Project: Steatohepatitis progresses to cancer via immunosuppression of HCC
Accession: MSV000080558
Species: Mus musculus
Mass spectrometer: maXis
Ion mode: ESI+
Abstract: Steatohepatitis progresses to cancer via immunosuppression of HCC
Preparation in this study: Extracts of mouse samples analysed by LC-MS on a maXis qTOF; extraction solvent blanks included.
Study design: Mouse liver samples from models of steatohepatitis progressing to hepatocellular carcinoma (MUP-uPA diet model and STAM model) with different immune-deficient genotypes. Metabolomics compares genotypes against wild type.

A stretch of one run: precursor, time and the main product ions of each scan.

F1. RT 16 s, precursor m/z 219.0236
82.943 [0.11]; 90.958 [0.04]; 90.976 [0.23]; 104.992 [0.03]; 146.072 [0.04]; 149.992 [0.05]; 150.010 [0.05]; 159.051 [0.03]; 165.027 [0.03]; 177.051 [0.03]; 195.021 [0.04]; 210.080 [0.04]; 217.047 [0.04]; 219.023 [1.00]

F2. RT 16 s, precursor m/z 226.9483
90.976 [1.00]; 96.921 [0.08]; 98.969 [0.08]; 116.982 [0.09]; 125.989 [0.08]; 139.999 [0.15]; 143.018 [0.09]; 157.091 [0.08]; 158.007 [0.33]; 158.962 [0.59]; 169.978 [0.11]; 176.023 [0.22]; 184.936 [0.08]; 207.028 [0.12]

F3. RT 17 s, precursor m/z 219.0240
90.976 [0.08]; 98.973 [0.06]; 107.123 [0.08]; 147.013 [0.06]; 147.115 [0.05]; 159.011 [0.08]; 170.027 [0.05]; 172.112 [0.05]; 175.041 [0.06]; 177.020 [0.05]; 177.058 [0.10]; 191.034 [0.06]; 209.046 [0.05]; 219.024 [1.00]

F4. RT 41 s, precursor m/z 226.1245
84.082 [0.82]; 109.075 [0.40]; 124.036 [0.39]; 127.040 [0.37]; 136.073 [0.40]; 137.057 [0.44]; 145.049 [0.42]; 151.970 [0.42]; 163.057 [1.00]; 175.117 [0.56]; 179.049 [0.42]; 204.091 [0.38]; 214.064 [0.40]; 216.057 [0.41]

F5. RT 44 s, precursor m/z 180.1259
84.079 [0.27]; 85.947 [0.12]; 86.097 [0.63]; 98.973 [0.13]; 129.094 [0.13]; 130.084 [0.53]; 147.114 [0.33]; 152.066 [0.16]; 157.132 [0.26]; 157.968 [0.17]; 158.093 [0.39]; 169.029 [0.11]; 175.118 [0.84]; 180.129 [1.00]

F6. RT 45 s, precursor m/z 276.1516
98.975 [0.50]; 119.089 [0.46]; 129.101 [1.00]; 131.077 [0.75]; 132.956 [0.50]; 157.096 [0.50]; 159.071 [0.59]; 159.110 [0.86]; 187.106 [0.53]; 188.118 [0.43]; 189.009 [0.50]; 235.996 [0.43]; 258.131 [0.80]; 259.139 [0.78]

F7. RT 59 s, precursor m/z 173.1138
84.961 [0.29]; 86.095 [0.79]; 115.087 [0.15]; 116.926 [0.13]; 120.960 [0.13]; 126.078 [0.14]; 132.955 [1.00]; 140.950 [0.14]; 141.031 [0.14]; 143.992 [0.13]; 149.001 [0.21]; 150.964 [0.23]; 155.971 [0.38]; 173.113 [0.38]

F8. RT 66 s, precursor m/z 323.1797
110.071 [0.32]; 116.095 [0.15]; 127.086 [1.00]; 142.067 [0.18]; 150.053 [0.26]; 154.051 [0.16]; 211.058 [0.19]; 232.968 [0.18]; 238.155 [0.19]; 264.131 [0.77]; 266.150 [0.15]; 270.014 [0.16]; 305.124 [0.17]; 309.277 [0.18]

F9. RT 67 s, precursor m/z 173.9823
84.082 [0.09]; 86.095 [0.20]; 101.055 [0.10]; 111.982 [0.31]; 121.005 [0.08]; 139.069 [0.08]; 142.966 [0.11]; 149.966 [0.10]; 150.965 [0.27]; 152.081 [0.09]; 155.955 [0.17]; 155.972 [0.35]; 158.024 [0.08]; 173.982 [1.00]

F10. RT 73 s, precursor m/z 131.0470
84.958 [0.09]; 86.096 [0.44]; 103.053 [0.67]; 113.058 [0.08]; 131.047 [1.00]

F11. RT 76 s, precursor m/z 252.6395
85.048 [0.11]; 86.098 [0.12]; 119.035 [0.11]; 136.058 [0.27]; 137.044 [1.00]; 161.069 [0.18]; 165.065 [0.11]; 168.014 [0.10]; 184.115 [0.11]; 195.113 [0.21]; 207.068 [0.10]; 243.139 [0.13]; 251.095 [0.15]; 251.133 [0.19]

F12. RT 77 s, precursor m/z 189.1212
86.096 [0.18]; 98.974 [0.06]; 118.083 [0.06]; 119.023 [0.05]; 132.098 [0.46]; 143.117 [0.68]; 144.118 [0.08]; 147.960 [0.04]; 153.071 [0.04]; 162.004 [0.04]; 163.001 [0.05]; 171.113 [0.09]; 187.085 [0.06]; 189.120 [1.00]

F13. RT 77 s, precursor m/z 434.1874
127.085 [0.04]; 137.046 [0.03]; 143.114 [0.03]; 169.095 [0.15]; 172.956 [0.03]; 184.064 [0.03]; 201.068 [0.06]; 216.084 [0.03]; 289.166 [0.05]; 323.155 [0.07]; 392.179 [0.04]; 416.178 [0.06]; 432.201 [0.05]; 434.187 [1.00]

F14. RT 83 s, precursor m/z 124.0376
80.049 [0.11]; 84.966 [0.11]; 106.065 [0.10]; 124.037 [1.00]

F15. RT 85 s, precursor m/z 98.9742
97.964 [0.05]; 98.059 [0.05]; 98.974 [1.00]; 99.044 [0.10]

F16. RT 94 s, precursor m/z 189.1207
84.078 [0.15]; 86.097 [0.49]; 100.074 [0.05]; 120.084 [0.06]; 132.099 [0.80]; 143.118 [0.37]; 144.052 [0.06]; 144.121 [0.05]; 145.119 [0.05]; 167.095 [0.04]; 171.112 [0.06]; 174.112 [0.05]; 175.116 [0.07]; 189.121 [1.00]

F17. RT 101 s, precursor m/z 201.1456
86.096 [1.00]; 87.098 [0.06]; 130.094 [0.04]; 156.113 [0.04]; 158.092 [0.03]; 175.116 [0.39]; 176.118 [0.03]; 201.146 [0.85]

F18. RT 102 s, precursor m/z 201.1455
86.096 [1.00]; 87.099 [0.04]; 116.069 [0.04]; 158.090 [0.06]; 175.117 [0.27]; 176.120 [0.03]; 199.175 [0.04]; 201.145 [0.60]

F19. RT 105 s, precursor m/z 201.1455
84.081 [0.04]; 86.096 [1.00]; 87.099 [0.05]; 98.972 [0.05]; 114.103 [0.04]; 130.100 [0.04]; 144.100 [0.04]; 156.110 [0.04]; 158.088 [0.08]; 175.117 [0.44]; 176.118 [0.08]; 178.093 [0.05]; 199.178 [0.05]; 201.145 [0.71]

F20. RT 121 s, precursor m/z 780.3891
209.091 [0.04]; 225.097 [0.06]; 227.099 [0.12]; 235.117 [0.11]; 243.107 [0.12]; 326.171 [0.06]; 340.157 [0.06]; 344.185 [0.06]; 419.200 [0.04]; 437.213 [0.65]; 438.216 [0.11]; 777.353 [0.04]; 778.370 [0.03]; 780.390 [1.00]

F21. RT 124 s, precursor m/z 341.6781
86.096 [0.59]; 87.098 [0.03]; 110.069 [0.14]; 120.079 [0.02]; 132.100 [0.03]; 147.111 [0.03]; 171.111 [0.05]; 252.109 [0.03]; 267.106 [0.03]; 306.115 [0.03]; 318.676 [0.05]; 319.170 [0.06]; 324.125 [0.06]; 341.678 [1.00]

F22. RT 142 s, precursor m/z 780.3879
166.058 [0.06]; 227.102 [0.08]; 235.116 [0.15]; 243.106 [0.10]; 326.171 [0.05]; 332.169 [0.07]; 340.158 [0.08]; 344.177 [0.08]; 437.215 [0.40]; 438.220 [0.14]; 439.215 [0.06]; 777.364 [0.08]; 778.367 [0.06]; 780.391 [1.00]

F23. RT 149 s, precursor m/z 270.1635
84.078 [0.12]; 86.098 [0.10]; 112.110 [0.17]; 119.045 [0.17]; 120.077 [0.15]; 147.042 [1.00]; 148.048 [0.11]; 150.065 [0.07]; 155.116 [0.12]; 163.072 [0.13]; 191.069 [0.76]; 192.072 [0.16]; 197.122 [0.09]; 229.200 [0.07]

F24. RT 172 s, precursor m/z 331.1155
86.098 [0.20]; 110.069 [0.14]; 120.079 [0.18]; 123.043 [0.36]; 149.059 [1.00]; 150.059 [0.12]; 160.130 [0.11]; 161.058 [0.33]; 163.077 [0.09]; 165.049 [0.11]; 240.154 [0.09]; 295.094 [0.29]; 313.106 [0.29]; 331.116 [0.39]

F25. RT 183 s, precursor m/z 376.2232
86.095 [0.30]; 120.079 [0.20]; 171.112 [0.13]; 172.112 [0.29]; 205.096 [0.11]; 217.134 [0.95]; 233.164 [0.12]; 245.130 [0.95]; 245.183 [0.35]; 246.130 [0.14]; 247.132 [0.10]; 261.156 [0.17]; 263.136 [0.13]; 376.223 [1.00]

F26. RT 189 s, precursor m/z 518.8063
86.095 [0.38]; 120.079 [0.33]; 129.101 [0.11]; 173.125 [0.16]; 184.107 [0.10]; 201.120 [0.13]; 215.138 [0.10]; 233.160 [0.11]; 286.132 [0.12]; 509.799 [0.48]; 510.302 [0.33]; 516.295 [0.10]; 516.328 [0.12]; 518.805 [1.00]

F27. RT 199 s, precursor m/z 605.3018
120.080 [0.22]; 156.074 [0.27]; 171.077 [0.15]; 219.075 [0.16]; 253.125 [0.52]; 301.067 [0.30]; 361.108 [0.16]; 366.208 [0.18]; 479.291 [0.17]; 569.331 [0.17]; 602.353 [0.16]; 603.303 [0.21]; 603.801 [0.17]; 605.300 [1.00]

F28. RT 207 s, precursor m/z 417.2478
86.096 [1.00]; 130.062 [0.56]; 130.083 [0.24]; 144.081 [0.29]; 155.079 [0.29]; 159.091 [0.65]; 175.070 [0.22]; 213.137 [0.29]; 258.156 [0.66]; 286.154 [0.69]; 287.155 [0.33]; 400.214 [0.23]; 415.286 [0.23]; 417.251 [0.60]

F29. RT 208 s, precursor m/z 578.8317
86.097 [0.30]; 120.079 [0.40]; 136.073 [0.18]; 147.110 [0.26]; 159.089 [0.20]; 183.109 [0.21]; 201.127 [0.24]; 540.231 [0.18]; 575.796 [0.23]; 576.291 [0.21]; 576.338 [0.24]; 576.812 [0.23]; 577.312 [0.25]; 578.831 [1.00]

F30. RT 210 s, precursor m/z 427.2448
86.094 [1.00]; 120.078 [0.87]; 130.086 [0.19]; 132.102 [0.20]; 157.133 [0.47]; 185.126 [0.89]; 277.115 [0.29]; 294.181 [0.26]; 391.723 [0.25]; 393.246 [0.30]; 408.252 [0.24]; 409.216 [0.17]; 425.216 [0.24]; 425.273 [0.34]

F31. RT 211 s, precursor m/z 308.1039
130.064 [1.00]; 131.067 [0.13]; 205.080 [0.03]; 290.115 [0.03]; 306.198 [0.07]; 306.226 [0.03]; 308.104 [0.38]

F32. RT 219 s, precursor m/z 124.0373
80.057 [0.04]; 84.961 [0.10]; 99.943 [0.04]; 113.961 [0.13]; 122.012 [0.08]; 124.039 [1.00]

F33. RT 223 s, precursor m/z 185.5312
102.974 [0.08]; 143.994 [0.10]; 152.064 [0.09]; 158.001 [0.08]; 162.008 [0.12]; 162.994 [0.08]; 164.991 [0.09]; 165.019 [0.36]; 165.212 [0.09]; 170.050 [0.09]; 174.022 [1.00]; 175.076 [0.13]; 180.005 [0.08]; 183.022 [0.11]

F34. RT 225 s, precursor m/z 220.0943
116.997 [0.12]; 119.031 [0.08]; 127.086 [0.07]; 132.041 [0.08]; 146.057 [1.00]; 174.055 [0.34]; 175.061 [0.12]; 176.067 [0.07]; 183.077 [0.08]; 188.091 [0.09]; 195.961 [0.06]; 203.122 [0.09]; 210.073 [0.13]; 220.096 [0.77]

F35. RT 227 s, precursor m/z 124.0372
84.960 [0.04]; 90.947 [0.06]; 106.028 [0.04]; 107.058 [0.04]; 113.956 [0.03]; 116.973 [0.04]; 124.037 [1.00]

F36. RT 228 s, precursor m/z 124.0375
80.051 [0.07]; 97.027 [0.04]; 99.946 [0.04]; 113.962 [0.19]; 124.037 [1.00]

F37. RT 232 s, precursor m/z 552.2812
86.097 [0.29]; 132.100 [0.28]; 133.048 [0.22]; 159.092 [0.26]; 199.176 [0.26]; 201.120 [0.38]; 211.143 [0.21]; 213.155 [0.22]; 215.136 [1.00]; 227.175 [0.31]; 229.159 [0.28]; 550.250 [0.42]; 550.298 [0.40]; 550.736 [0.21]

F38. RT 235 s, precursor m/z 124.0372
83.058 [0.04]; 100.942 [0.04]; 104.016 [0.05]; 113.963 [0.05]; 124.038 [1.00]

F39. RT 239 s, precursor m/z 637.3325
86.096 [0.19]; 110.071 [0.08]; 120.079 [0.40]; 205.073 [0.08]; 212.095 [0.08]; 223.110 [0.08]; 245.127 [0.16]; 342.143 [0.14]; 359.170 [0.18]; 360.176 [0.08]; 472.275 [0.11]; 634.343 [0.09]; 634.377 [0.09]; 637.334 [1.00]

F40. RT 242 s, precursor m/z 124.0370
79.053 [0.03]; 80.055 [0.03]; 116.006 [0.02]; 124.038 [1.00]

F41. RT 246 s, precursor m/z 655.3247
86.096 [1.00]; 120.078 [0.58]; 130.066 [0.39]; 136.074 [0.56]; 143.118 [0.33]; 159.076 [0.32]; 184.068 [0.32]; 225.118 [0.36]; 259.098 [0.34]; 432.251 [0.33]; 646.315 [0.32]; 652.346 [0.43]; 653.283 [0.34]; 653.352 [0.46]

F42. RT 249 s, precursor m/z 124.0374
78.035 [0.06]; 84.961 [0.04]; 88.025 [0.04]; 124.038 [1.00]

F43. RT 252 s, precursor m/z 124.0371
80.048 [0.03]; 107.084 [0.04]; 113.955 [0.01]; 124.037 [1.00]

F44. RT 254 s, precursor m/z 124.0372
90.947 [0.05]; 124.038 [1.00]

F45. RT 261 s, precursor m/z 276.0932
103.052 [0.03]; 107.049 [0.06]; 121.027 [0.04]; 121.063 [0.46]; 122.066 [0.07]; 127.039 [0.03]; 149.057 [1.00]; 150.059 [0.05]; 163.039 [0.07]; 181.046 [0.15]; 242.055 [0.08]; 257.074 [0.04]

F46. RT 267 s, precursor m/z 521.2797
86.095 [1.00]; 110.070 [0.25]; 120.079 [0.87]; 158.091 [0.27]; 261.147 [0.33]; 302.144 [0.30]; 319.159 [0.38]; 339.703 [0.31]; 385.675 [0.43]; 396.740 [0.32]; 432.257 [0.96]; 433.260 [0.37]; 442.215 [0.33]; 516.258 [0.33]

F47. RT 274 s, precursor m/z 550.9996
86.095 [0.44]; 110.069 [0.46]; 131.081 [0.81]; 147.113 [0.27]; 159.079 [0.43]; 235.115 [0.23]; 291.190 [0.27]; 367.204 [0.24]; 423.273 [0.26]; 498.256 [0.32]; 526.997 [0.31]; 549.382 [0.44]; 549.490 [0.25]; 551.004 [1.00]

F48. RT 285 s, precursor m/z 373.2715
138.019 [0.11]; 159.112 [0.13]; 161.133 [0.20]; 213.168 [0.11]; 278.108 [0.14]; 301.213 [0.11]; 333.172 [0.13]; 335.224 [0.14]; 337.252 [0.18]; 354.248 [0.12]; 355.260 [1.00]; 357.301 [0.11]; 371.252 [0.26]; 373.274 [0.50]

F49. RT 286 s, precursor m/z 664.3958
86.096 [0.26]; 129.097 [0.23]; 136.075 [0.17]; 143.118 [0.21]; 145.100 [0.22]; 209.145 [0.17]; 259.093 [0.28]; 300.149 [0.24]; 342.213 [0.18]; 405.150 [0.19]; 438.318 [0.17]; 470.263 [0.21]; 566.296 [0.27]; 664.390 [1.00]

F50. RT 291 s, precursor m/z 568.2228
393.209 [0.21]; 411.218 [0.46]; 412.224 [0.23]; 429.229 [0.34]; 430.233 [0.12]; 447.236 [0.27]; 448.243 [0.09]; 465.252 [0.07]; 510.189 [0.06]; 527.197 [0.66]; 528.201 [0.15]; 529.184 [0.09]; 545.208 [1.00]; 546.211 [0.30]

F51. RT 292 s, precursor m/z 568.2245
373.270 [0.09]; 393.208 [0.39]; 411.221 [0.49]; 429.230 [0.39]; 430.241 [0.12]; 447.238 [0.28]; 509.185 [0.21]; 527.197 [0.73]; 528.201 [0.12]; 529.198 [0.08]; 545.207 [1.00]; 546.189 [0.11]; 546.212 [0.15]; 565.365 [0.08]

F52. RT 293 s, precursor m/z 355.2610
81.071 [0.08]; 133.098 [0.05]; 135.113 [0.05]; 147.112 [0.12]; 159.108 [0.08]; 160.119 [0.06]; 161.128 [0.07]; 185.125 [0.06]; 199.156 [0.06]; 213.166 [0.08]; 289.220 [0.07]; 300.200 [0.05]; 353.230 [1.00]; 355.263 [0.62]

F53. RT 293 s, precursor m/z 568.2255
393.206 [0.15]; 411.218 [0.51]; 412.227 [0.25]; 429.227 [0.39]; 430.240 [0.13]; 447.239 [0.34]; 469.285 [0.12]; 487.303 [0.16]; 509.179 [0.19]; 527.198 [0.78]; 528.190 [0.16]; 545.212 [1.00]; 546.212 [0.34]; 566.320 [0.12]

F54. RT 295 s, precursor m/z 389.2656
145.099 [0.30]; 167.090 [0.15]; 173.130 [0.11]; 181.100 [0.12]; 182.125 [0.11]; 209.037 [0.13]; 226.130 [0.13]; 231.169 [0.12]; 353.244 [0.34]; 354.260 [0.16]; 355.261 [0.16]; 368.672 [0.12]; 371.259 [0.42]; 389.271 [1.00]

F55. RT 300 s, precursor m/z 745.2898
135.073 [0.12]; 177.056 [0.10]; 266.123 [0.11]; 450.180 [0.14]; 487.218 [0.12]; 555.251 [0.10]; 566.743 [0.12]; 586.967 [0.10]; 601.320 [0.11]; 684.375 [0.10]; 726.088 [0.11]; 741.412 [0.11]; 742.345 [0.11]; 745.294 [1.00]

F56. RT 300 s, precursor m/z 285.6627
101.009 [0.16]; 196.097 [0.19]; 197.105 [0.17]; 199.143 [0.15]; 206.115 [0.29]; 215.118 [0.94]; 224.121 [0.94]; 233.128 [1.00]; 242.128 [0.33]; 249.154 [0.18]; 251.137 [0.56]; 260.145 [0.62]; 263.145 [0.34]; 272.155 [0.77]

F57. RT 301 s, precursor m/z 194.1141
101.933 [0.10]; 135.042 [0.24]; 151.091 [0.10]; 152.958 [0.10]; 153.973 [0.11]; 181.027 [0.10]; 183.021 [0.07]; 194.114 [1.00]

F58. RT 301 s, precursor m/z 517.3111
107.087 [0.27]; 187.140 [0.22]; 201.121 [0.27]; 248.121 [0.21]; 269.130 [0.20]; 465.292 [0.23]; 471.300 [0.46]; 481.297 [0.52]; 484.295 [0.21]; 499.305 [1.00]; 501.322 [0.22]; 514.311 [0.26]; 515.352 [0.20]; 517.316 [0.53]

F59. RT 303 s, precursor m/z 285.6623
159.117 [0.15]; 187.103 [0.18]; 191.099 [0.12]; 197.106 [0.17]; 206.110 [0.60]; 215.117 [0.58]; 224.122 [1.00]; 233.128 [0.30]; 242.132 [0.36]; 251.139 [0.65]; 260.141 [0.39]; 263.148 [0.25]; 272.153 [0.42]; 274.154 [0.27]

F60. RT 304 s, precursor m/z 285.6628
153.023 [0.20]; 159.126 [0.13]; 178.092 [0.13]; 191.099 [0.16]; 215.116 [0.80]; 224.127 [0.56]; 233.129 [1.00]; 245.137 [0.19]; 249.122 [0.13]; 255.102 [0.14]; 260.143 [0.43]; 263.149 [0.44]; 272.153 [0.63]; 274.158 [0.28]

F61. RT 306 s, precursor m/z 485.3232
95.086 [0.19]; 133.102 [0.17]; 161.127 [0.26]; 173.129 [0.37]; 175.142 [0.19]; 177.167 [0.19]; 201.158 [0.28]; 215.180 [0.19]; 219.172 [0.19]; 265.138 [0.25]; 439.323 [0.33]; 467.315 [1.00]; 468.328 [0.24]; 485.327 [0.85]

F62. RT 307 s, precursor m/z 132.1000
75.011 [0.10]; 86.096 [0.62]; 100.938 [0.14]; 132.099 [1.00]

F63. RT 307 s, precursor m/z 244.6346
96.088 [0.11]; 97.968 [0.11]; 173.133 [0.16]; 179.006 [0.11]; 181.056 [0.18]; 189.081 [0.13]; 206.115 [0.15]; 213.064 [0.11]; 215.118 [0.47]; 224.120 [0.74]; 226.860 [0.14]; 233.132 [1.00]; 234.139 [0.11]; 242.132 [0.64]

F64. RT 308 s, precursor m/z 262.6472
93.074 [0.08]; 153.021 [0.07]; 155.077 [0.08]; 214.111 [0.19]; 223.064 [0.08]; 223.116 [0.52]; 224.155 [0.07]; 224.948 [0.07]; 232.120 [0.62]; 241.126 [1.00]; 242.129 [0.13]; 250.131 [0.40]; 261.094 [0.07]; 261.130 [0.10]

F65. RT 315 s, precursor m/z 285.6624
81.068 [0.12]; 181.086 [0.09]; 206.112 [0.36]; 215.118 [0.51]; 223.111 [0.13]; 224.123 [1.00]; 233.128 [0.66]; 242.132 [0.19]; 251.138 [0.09]; 254.143 [0.19]; 260.148 [0.18]; 263.147 [0.65]; 272.154 [0.46]; 274.154 [0.28]

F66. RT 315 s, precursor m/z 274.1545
113.960 [0.26]; 159.113 [0.26]; 161.129 [0.33]; 170.114 [0.22]; 191.100 [0.32]; 196.110 [0.32]; 209.999 [0.21]; 215.117 [0.66]; 224.089 [0.22]; 224.123 [0.69]; 233.132 [1.00]; 254.142 [0.31]; 263.149 [0.56]; 272.151 [0.35]

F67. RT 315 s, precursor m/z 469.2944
355.262 [0.21]; 373.272 [0.09]; 411.218 [0.11]; 429.230 [0.47]; 431.280 [0.11]; 437.272 [0.55]; 437.773 [0.24]; 446.277 [1.00]; 446.778 [0.47]; 447.240 [0.80]; 448.242 [0.19]; 448.783 [0.14]; 457.785 [0.15]; 458.287 [0.11]

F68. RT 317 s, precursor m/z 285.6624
81.071 [0.12]; 178.080 [0.10]; 191.106 [0.11]; 206.115 [0.25]; 215.116 [0.42]; 224.122 [1.00]; 233.128 [0.45]; 245.142 [0.15]; 251.137 [0.13]; 254.144 [0.12]; 260.144 [0.12]; 263.149 [0.28]; 272.155 [0.44]; 274.156 [0.20]

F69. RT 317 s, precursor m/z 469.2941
355.262 [0.11]; 429.229 [0.28]; 430.236 [0.09]; 431.276 [0.12]; 437.270 [0.36]; 437.770 [0.21]; 446.275 [1.00]; 446.780 [0.34]; 447.238 [0.56]; 447.274 [0.18]; 448.246 [0.12]; 448.781 [0.11]; 457.786 [0.19]; 467.264 [0.10]

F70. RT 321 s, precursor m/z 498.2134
133.102 [0.11]; 149.128 [0.10]; 174.993 [0.15]; 185.130 [0.13]; 201.162 [0.17]; 274.998 [0.11]; 321.249 [0.10]; 393.352 [0.12]; 413.023 [0.18]; 464.282 [1.00]; 465.286 [0.21]; 482.300 [0.20]; 489.206 [0.26]; 498.216 [0.11]

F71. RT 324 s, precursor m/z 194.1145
89.061 [0.11]; 100.964 [0.06]; 117.024 [0.11]; 130.999 [0.04]; 135.042 [0.07]; 157.087 [0.10]; 159.011 [0.11]; 164.976 [0.12]; 166.089 [0.07]; 171.032 [0.07]; 172.985 [0.05]; 187.102 [0.05]; 194.116 [1.00]

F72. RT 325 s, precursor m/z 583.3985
147.115 [0.17]; 175.142 [0.24]; 187.109 [0.22]; 188.093 [0.20]; 189.153 [0.27]; 192.179 [0.37]; 203.178 [0.20]; 391.334 [0.26]; 393.342 [0.24]; 477.789 [0.20]; 580.396 [0.17]; 581.296 [0.25]; 581.816 [0.18]; 583.398 [1.00]

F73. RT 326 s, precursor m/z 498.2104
139.095 [0.25]; 158.995 [0.44]; 175.148 [0.30]; 189.162 [0.29]; 191.174 [0.25]; 201.158 [0.31]; 393.344 [0.61]; 395.014 [0.51]; 397.215 [0.24]; 413.027 [0.65]; 471.221 [0.24]; 489.202 [1.00]; 489.723 [0.35]; 498.208 [0.57]

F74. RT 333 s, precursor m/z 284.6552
174.077 [0.20]; 188.103 [0.25]; 214.111 [0.42]; 223.117 [1.00]; 232.126 [0.46]; 241.123 [0.50]; 242.126 [0.24]; 244.130 [0.21]; 244.226 [0.23]; 250.127 [0.40]; 253.134 [0.42]; 256.221 [0.21]; 262.147 [0.46]; 265.168 [0.23]

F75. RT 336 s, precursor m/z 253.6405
133.099 [0.26]; 147.047 [0.25]; 190.097 [0.27]; 193.119 [0.42]; 204.082 [0.25]; 206.084 [0.25]; 215.117 [1.00]; 223.118 [0.28]; 224.124 [0.77]; 229.065 [0.29]; 233.129 [0.92]; 237.222 [0.36]; 242.132 [0.95]; 245.130 [0.27]

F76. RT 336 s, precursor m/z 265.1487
119.085 [0.15]; 169.071 [0.20]; 170.077 [0.12]; 172.073 [0.17]; 178.073 [0.15]; 196.091 [0.13]; 206.113 [0.28]; 215.116 [0.44]; 224.122 [1.00]; 233.127 [0.34]; 242.132 [0.44]; 245.134 [0.16]; 254.143 [0.82]; 263.148 [0.25]

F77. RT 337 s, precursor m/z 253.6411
112.034 [0.34]; 130.834 [0.52]; 135.118 [0.31]; 145.098 [0.27]; 169.073 [0.39]; 183.083 [0.32]; 191.094 [0.28]; 214.100 [0.33]; 215.113 [0.41]; 224.124 [1.00]; 233.126 [0.45]; 235.114 [0.57]; 242.136 [0.38]; 245.119 [0.41]

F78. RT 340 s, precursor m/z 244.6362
81.071 [0.06]; 108.090 [0.06]; 160.061 [0.11]; 169.099 [0.08]; 170.078 [0.07]; 180.059 [0.07]; 185.078 [0.06]; 197.104 [0.16]; 206.110 [0.07]; 215.092 [0.07]; 215.116 [0.19]; 224.124 [0.47]; 233.127 [0.75]; 242.132 [1.00]

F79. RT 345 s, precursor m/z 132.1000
86.095 [0.74]; 120.024 [0.08]; 132.099 [1.00]

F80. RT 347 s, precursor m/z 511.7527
203.178 [0.05]; 219.014 [0.04]; 261.022 [0.07]; 279.034 [0.07]; 335.026 [0.07]; 425.091 [0.06]; 481.084 [0.17]; 482.085 [0.05]; 491.240 [0.14]; 491.736 [0.06]; 500.245 [1.00]; 500.747 [0.40]; 501.246 [0.11]; 501.750 [0.08]

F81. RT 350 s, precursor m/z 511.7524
150.091 [0.13]; 203.173 [0.12]; 218.114 [0.11]; 379.936 [0.12]; 388.140 [0.12]; 407.096 [0.12]; 425.094 [0.12]; 481.089 [0.12]; 491.244 [0.13]; 500.248 [1.00]; 500.744 [0.13]; 501.247 [0.13]; 509.369 [0.12]; 510.241 [0.15]

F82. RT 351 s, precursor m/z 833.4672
97.030 [0.02]; 244.125 [0.02]; 245.062 [0.03]; 356.073 [0.02]; 359.097 [0.05]; 377.105 [0.05]; 421.360 [0.02]; 440.349 [0.02]; 787.282 [0.03]; 815.392 [0.02]; 829.948 [0.03]; 830.009 [0.02]; 831.469 [0.03]; 833.466 [1.00]

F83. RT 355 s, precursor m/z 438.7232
121.099 [0.07]; 124.991 [0.06]; 149.131 [0.04]; 175.148 [0.07]; 177.161 [0.05]; 185.015 [0.05]; 261.022 [0.10]; 279.036 [0.22]; 335.027 [0.19]; 418.206 [0.09]; 427.215 [1.00]; 427.719 [0.49]; 428.217 [0.14]; 428.718 [0.05]

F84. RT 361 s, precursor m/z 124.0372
75.980 [0.01]; 90.945 [0.02]; 99.945 [0.03]; 124.038 [1.00]

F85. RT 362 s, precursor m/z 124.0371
79.055 [0.03]; 83.058 [0.04]; 96.047 [0.03]; 101.007 [0.05]; 102.009 [0.02]; 124.037 [1.00]

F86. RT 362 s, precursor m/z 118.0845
76.933 [0.05]; 107.021 [0.21]; 118.085 [1.00]

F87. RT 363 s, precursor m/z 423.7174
84.082 [0.12]; 119.086 [0.16]; 169.106 [0.14]; 201.158 [0.15]; 231.017 [0.37]; 249.024 [0.27]; 323.034 [0.17]; 354.273 [0.20]; 363.247 [0.13]; 407.323 [0.14]; 412.213 [1.00]; 412.712 [0.14]; 421.208 [0.27]; 421.722 [0.22]

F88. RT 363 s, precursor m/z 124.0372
83.059 [0.02]; 104.093 [0.03]; 124.037 [1.00]

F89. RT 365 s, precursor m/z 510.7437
119.083 [0.18]; 133.098 [0.29]; 201.007 [0.15]; 217.156 [0.14]; 279.040 [0.19]; 453.335 [0.28]; 471.342 [0.32]; 472.351 [0.18]; 481.067 [0.22]; 481.099 [0.25]; 499.236 [1.00]; 499.742 [0.44]; 501.239 [0.14]; 508.312 [0.14]

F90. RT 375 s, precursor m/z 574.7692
127.039 [0.09]; 170.995 [0.07]; 219.015 [0.09]; 231.218 [0.06]; 261.029 [0.05]; 279.041 [0.20]; 335.023 [0.07]; 425.098 [0.12]; 481.084 [0.33]; 554.265 [0.06]; 563.263 [1.00]; 563.763 [0.49]; 564.262 [0.15]; 564.760 [0.09]

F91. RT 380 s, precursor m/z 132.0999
86.095 [0.55]; 98.972 [0.07]; 112.026 [0.16]; 122.015 [0.12]; 132.100 [1.00]
